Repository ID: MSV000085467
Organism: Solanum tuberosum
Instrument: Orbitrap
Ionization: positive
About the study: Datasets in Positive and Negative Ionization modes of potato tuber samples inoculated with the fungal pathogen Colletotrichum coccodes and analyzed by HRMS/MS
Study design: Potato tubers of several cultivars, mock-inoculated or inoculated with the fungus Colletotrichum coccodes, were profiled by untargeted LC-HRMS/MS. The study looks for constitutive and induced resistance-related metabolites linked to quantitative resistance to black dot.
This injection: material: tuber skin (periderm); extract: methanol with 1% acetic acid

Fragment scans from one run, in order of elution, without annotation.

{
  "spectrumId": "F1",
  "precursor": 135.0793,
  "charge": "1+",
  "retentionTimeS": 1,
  "mz": [84.0325, 93.0453, 94.0531, 135.0792],
  "intensity": [118, 1000, 807, 637]
}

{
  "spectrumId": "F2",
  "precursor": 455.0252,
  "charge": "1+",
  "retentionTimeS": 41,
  "mz": [117.0328, 135.0437, 145.0281, 163.0384, 164.0417, 234.9675, 252.9785, 276.9755, 302.9945, 330.9890, 363.0139, 409.0199],
  "intensity": [45, 133, 126, 1000, 80, 98, 346, 65, 47, 69, 56, 254]
}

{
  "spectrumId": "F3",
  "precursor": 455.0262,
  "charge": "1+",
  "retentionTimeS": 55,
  "mz": [135.0441, 145.0280, 163.0388, 234.9682, 252.9788, 302.9944, 319.0809, 330.9899, 337.0898, 363.0147, 409.0209],
  "intensity": [114, 141, 1000, 97, 244, 43, 46, 42, 43, 49, 233]
}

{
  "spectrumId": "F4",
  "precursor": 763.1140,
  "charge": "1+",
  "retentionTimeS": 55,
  "mz": [135.0434, 145.0284, 163.0388, 234.9681, 252.9787, 275.9718, 302.9938, 330.9893, 378.9894, 409.0208, 495.5294, 553.0430, 571.0485, 745.0997],
  "intensity": [135, 138, 1000, 138, 326, 70, 156, 104, 168, 403, 68, 102, 126, 92]
}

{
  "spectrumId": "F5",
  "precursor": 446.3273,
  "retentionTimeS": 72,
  "mz": [98.0972, 117.0339, 145.0288, 146.0320, 177.0550, 178.0583, 446.3270],
  "intensity": [35, 25, 161, 130, 411, 493, 1000]
}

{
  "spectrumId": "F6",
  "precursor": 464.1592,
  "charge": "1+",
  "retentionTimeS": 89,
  "mz": [103.0547, 131.0494, 163.0755],
  "intensity": [117, 1000, 521]
}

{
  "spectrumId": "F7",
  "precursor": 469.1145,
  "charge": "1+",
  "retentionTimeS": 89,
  "mz": [103.0545, 131.0494, 140.0683, 144.9928, 163.0756, 185.0423, 185.0577, 307.0452, 469.1143],
  "intensity": [93, 806, 141, 89, 172, 126, 419, 529, 1000]
}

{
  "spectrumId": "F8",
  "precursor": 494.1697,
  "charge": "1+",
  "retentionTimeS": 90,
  "mz": [105.0704, 133.0650, 161.0598, 193.0861],
  "intensity": [216, 371, 1000, 761]
}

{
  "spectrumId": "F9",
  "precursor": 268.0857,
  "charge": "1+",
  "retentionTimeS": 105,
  "mz": [56.9658, 171.0337, 189.0439, 201.0431, 209.0483, 227.0593, 245.0698, 263.0805],
  "intensity": [63, 71, 127, 47, 47, 412, 1000, 702]
}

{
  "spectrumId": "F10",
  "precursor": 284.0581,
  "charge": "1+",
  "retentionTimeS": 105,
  "mz": [187.0044, 225.0204, 243.0347, 261.0424, 271.9882, 279.0528],
  "intensity": [101, 101, 64, 1000, 72, 98]
}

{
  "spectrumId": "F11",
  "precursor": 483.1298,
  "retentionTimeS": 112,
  "mz": [131.0491, 175.0265, 201.0373, 226.0872, 319.0455, 321.0614, 483.1297],
  "intensity": [52, 58, 234, 54, 102, 184, 1000]
}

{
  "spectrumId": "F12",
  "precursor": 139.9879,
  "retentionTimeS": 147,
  "mz": [56.9656, 74.0971, 114.0891, 116.9721],
  "intensity": [63, 1000, 120, 223]
}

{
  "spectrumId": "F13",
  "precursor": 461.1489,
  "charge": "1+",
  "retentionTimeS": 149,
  "mz": [131.0011, 149.0120, 225.0429, 341.1059, 415.1420, 461.1494],
  "intensity": [97, 84, 62, 372, 1000, 539]
}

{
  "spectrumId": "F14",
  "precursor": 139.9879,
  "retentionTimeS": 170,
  "mz": [56.9657, 57.9357, 74.0972, 114.0892, 116.9722],
  "intensity": [61, 46, 1000, 171, 274]
}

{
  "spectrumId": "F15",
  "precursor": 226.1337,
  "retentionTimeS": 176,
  "mz": [84.9603, 102.9705, 114.9562, 116.9721, 117.9799, 132.9667, 140.9953, 143.9965, 161.9693, 162.0071, 179.9554, 179.9805, 180.0171, 226.1334],
  "intensity": [140, 36, 31, 68, 146, 46, 23, 25, 156, 157, 19, 38, 40, 1000]
}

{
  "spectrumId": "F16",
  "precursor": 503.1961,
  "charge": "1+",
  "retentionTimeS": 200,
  "mz": [129.9943, 131.0018, 148.0044, 149.0123, 191.0593, 225.0437, 303.0919, 340.0985, 341.1064, 383.1531, 415.1425, 457.1900, 503.1950],
  "intensity": [64, 139, 165, 131, 47, 85, 57, 90, 292, 100, 61, 1000, 111]
}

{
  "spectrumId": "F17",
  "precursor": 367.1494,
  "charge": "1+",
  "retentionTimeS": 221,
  "mz": [285.8774, 315.8864, 331.1686, 343.8806, 367.1493],
  "intensity": [20, 34, 37, 53, 1000]
}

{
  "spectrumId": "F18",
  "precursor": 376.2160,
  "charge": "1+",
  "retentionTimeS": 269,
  "mz": [61.0403, 100.0285, 117.9654, 122.9064, 127.8635, 237.2216, 317.1785, 335.1889, 348.1385, 353.2005],
  "intensity": [50, 66, 54, 55, 66, 63, 196, 1000, 85, 321]
}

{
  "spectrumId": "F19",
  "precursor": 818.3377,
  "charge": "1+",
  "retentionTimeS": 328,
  "mz": [57.0344, 131.0339, 135.0806, 173.0960, 219.1014, 265.1068, 577.2464, 818.3379],
  "intensity": [311, 1000, 71, 214, 52, 314, 139, 172]
}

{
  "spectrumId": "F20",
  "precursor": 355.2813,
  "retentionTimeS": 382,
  "mz": [57.0596, 65.9226, 66.8984, 201.8049, 218.8675, 248.8786, 276.8750, 308.9004, 326.9098, 331.9171, 355.2808],
  "intensity": [45, 52, 53, 69, 110, 62, 64, 312, 99, 140, 1000]
}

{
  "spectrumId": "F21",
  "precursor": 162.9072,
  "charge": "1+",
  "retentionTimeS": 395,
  "mz": [57.0709, 89.0603, 93.1244, 122.0719, 133.0289, 135.0444],
  "intensity": [505, 620, 331, 1000, 739, 949]
}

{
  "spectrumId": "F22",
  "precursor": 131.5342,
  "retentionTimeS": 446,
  "mz": [62.9302, 85.0771, 86.0974, 88.0052, 97.0104, 106.0155, 115.9648, 116.9728, 121.9669],
  "intensity": [198, 73, 42, 801, 1000, 92, 254, 96, 163]
}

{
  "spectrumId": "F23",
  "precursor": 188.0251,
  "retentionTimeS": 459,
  "mz": [64.9283, 106.0407, 106.0533, 106.0658, 107.0611, 121.9667, 123.9650, 123.9824, 146.9982, 147.0670, 147.0797, 165.0089, 165.0777, 175.0050],
  "intensity": [47, 77, 199, 76, 63, 178, 223, 282, 145, 217, 168, 1000, 61, 50]
}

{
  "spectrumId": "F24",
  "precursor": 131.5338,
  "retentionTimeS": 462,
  "mz": [62.9300, 88.0049, 91.0297, 97.0101, 106.0152, 115.9644, 116.9723, 121.9664],
  "intensity": [80, 707, 86, 1000, 96, 216, 87, 49]
}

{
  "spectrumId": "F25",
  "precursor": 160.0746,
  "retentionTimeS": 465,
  "mz": [92.0375, 93.0456, 118.0407, 119.0484, 120.0559, 133.0638, 137.0585, 138.0663, 142.0858, 160.0746],
  "intensity": [94, 146, 51, 170, 1000, 221, 48, 634, 41, 573]
}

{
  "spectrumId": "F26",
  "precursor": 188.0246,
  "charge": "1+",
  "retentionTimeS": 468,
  "mz": [65.0269, 106.0407, 106.0531, 106.0651, 107.0610, 121.9663, 123.9648, 123.9821, 146.9978, 147.0666, 147.0793, 165.0085, 165.0776, 175.0041],
  "intensity": [69, 47, 297, 81, 86, 155, 181, 264, 158, 187, 205, 1000, 50, 45]
}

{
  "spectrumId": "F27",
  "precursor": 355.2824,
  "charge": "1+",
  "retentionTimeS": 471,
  "mz": [91.9701, 170.9402, 241.8007, 355.2818],
  "intensity": [189, 43, 51, 1000]
}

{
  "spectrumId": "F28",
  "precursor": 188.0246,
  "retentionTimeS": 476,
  "mz": [65.0270, 106.0417, 106.0531, 106.0655, 107.0609, 121.9666, 123.9648, 123.9821, 146.9980, 147.0667, 147.0793, 165.0085, 165.0771, 188.0247],
  "intensity": [96, 78, 463, 66, 146, 184, 264, 334, 151, 316, 258, 1000, 78, 66]
}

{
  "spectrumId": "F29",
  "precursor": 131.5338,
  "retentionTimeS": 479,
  "mz": [62.9300, 88.0050, 91.0298, 97.0102, 106.0154, 115.9645, 116.9724, 121.9665],
  "intensity": [99, 767, 299, 1000, 112, 230, 85, 81]
}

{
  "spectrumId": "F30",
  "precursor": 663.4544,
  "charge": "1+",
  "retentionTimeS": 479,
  "mz": [57.0709, 147.1174, 251.0468, 327.0782, 383.1409, 439.2035, 495.2666, 551.3298, 607.3917, 663.4553],
  "intensity": [332, 51, 61, 626, 570, 662, 1000, 284, 409, 562]
}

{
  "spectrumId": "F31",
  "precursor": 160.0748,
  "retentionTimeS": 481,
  "mz": [92.0377, 93.0454, 119.0482, 120.0561, 133.0637, 138.0664, 160.0747],
  "intensity": [68, 139, 172, 1000, 234, 561, 510]
}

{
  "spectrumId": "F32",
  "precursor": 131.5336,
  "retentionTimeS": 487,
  "mz": [62.9299, 85.0765, 86.0969, 88.0048, 91.0296, 97.0100, 106.0152, 115.9643, 116.9723, 121.9662],
  "intensity": [144, 42, 44, 721, 511, 1000, 130, 252, 78, 129]
}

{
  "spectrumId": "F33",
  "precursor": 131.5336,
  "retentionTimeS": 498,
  "mz": [62.9299, 85.0766, 88.0048, 91.0296, 97.0099, 105.0450, 106.0150, 115.9642, 116.9723, 121.9663],
  "intensity": [224, 67, 618, 1000, 867, 42, 127, 224, 94, 247]
}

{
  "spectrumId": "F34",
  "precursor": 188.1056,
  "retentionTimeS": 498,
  "mz": [62.9297, 65.0268, 106.0411, 106.0529, 107.0608, 121.9663, 123.9643, 123.9819, 146.9977, 147.0663, 147.0790, 161.0818, 165.0082, 165.0768],
  "intensity": [54, 98, 111, 448, 136, 223, 165, 352, 165, 340, 298, 61, 1000, 59]
}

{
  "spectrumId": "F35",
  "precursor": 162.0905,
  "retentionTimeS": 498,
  "mz": [80.0376, 81.0453, 93.0453, 120.0558, 121.0641, 122.0667, 139.0739, 162.0876],
  "intensity": [1000, 76, 40, 269, 554, 108, 70, 163]
}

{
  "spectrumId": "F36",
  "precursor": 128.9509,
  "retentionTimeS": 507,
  "mz": [69.9346, 85.0074, 86.0070, 95.0121, 105.9555, 111.9685, 112.0998, 123.9658],
  "intensity": [42, 150, 1000, 253, 45, 220, 173, 67]
}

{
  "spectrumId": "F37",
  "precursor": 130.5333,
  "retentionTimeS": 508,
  "mz": [77.9993, 87.0046, 96.0097, 113.9638, 125.9610],
  "intensity": [47, 1000, 141, 260, 45]
}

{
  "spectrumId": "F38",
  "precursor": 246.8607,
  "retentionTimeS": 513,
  "mz": [145.0058, 180.8887, 190.0633, 199.0641, 208.8820, 219.0900, 223.9194, 226.8934],
  "intensity": [45, 50, 96, 49, 96, 1000, 54, 413]
}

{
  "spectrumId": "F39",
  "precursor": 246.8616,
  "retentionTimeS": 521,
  "mz": [84.9601, 145.0058, 180.8877, 190.0634, 198.8991, 199.0638, 208.8824, 208.9254, 215.9013, 219.0901, 219.1104, 223.9180, 226.8933, 236.9222],
  "intensity": [84, 55, 103, 146, 48, 80, 215, 69, 78, 1000, 72, 54, 889, 50]
}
